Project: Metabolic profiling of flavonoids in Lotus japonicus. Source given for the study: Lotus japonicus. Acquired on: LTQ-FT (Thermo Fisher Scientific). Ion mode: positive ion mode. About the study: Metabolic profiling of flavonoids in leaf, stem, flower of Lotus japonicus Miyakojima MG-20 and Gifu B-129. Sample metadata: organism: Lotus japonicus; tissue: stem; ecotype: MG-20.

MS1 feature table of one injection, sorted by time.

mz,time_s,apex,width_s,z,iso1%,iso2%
503.194,1829,3.7e4,9,1,26,-
376.034,1829,2.3e4,18,-,-,-
788.265,1830,3.6e4,8,1,41,-
700.285,1830,3.1e4,9,1,36,-
843.224,1831,8.7e4,8,1,38,10
305.158,1832,2.4e4,23,-,-,-
252.218,1835,1.0e5,13,-,-,-
654.300,1835,2.1e4,8,-,-,-
571.216,1837,2.6e4,8,1,37,-
728.226,1837,2.1e4,8,-,-,-
1123.686,1840,1.2e5,236,-,-,-
1125.693,1840,3.1e4,233,-,-,-
261.132,1840,2.6e4,13,-,-,-
862.245,1841,8.0e4,9,1,52,12
284.208,1841,4.7e4,23,-,-,-
344.229,1841,3.1e4,85,-,-,-
587.211,1841,2.5e4,9,-,-,-
524.143,1841,2.1e4,8,-,-,-
250.210,1842,5.0e4,11,-,-,-
252.218,1843,1.0e5,19,-,-,-
389.219,1843,6.8e4,9,1,18,-
328.234,1843,3.5e4,28,-,-,-
271.186,1843,2.2e4,7,-,-,-
378.031,1844,2.1e4,5,-,-,-
390.156,1845,2.2e4,6,-,-,-
1124.689,1846,8.6e4,236,-,-,-
295.269,1846,8.3e4,16,-,-,-
1118.731,1846,3.1e4,115,1,61,-
605.222,1847,4.3e4,8,1,33,-
610.178,1847,4.2e4,8,1,35,-
459.282,1847,3.6e4,8,-,-,-
741.359,1847,3.4e4,8,1,38,-
526.177,1847,2.6e4,7,-,-,-
370.167,1847,2.4e4,4,-,-,-
481.264,1848,1.1e5,9,1,20,-
572.201,1848,4.7e4,7,1,25,-
453.071,1848,2.9e4,14,-,-,-
743.233,1849,3.3e4,12,1,38,-
461.066,1850,8.2e4,15,1,19,56
767.200,1850,7.7e4,10,1,30,46
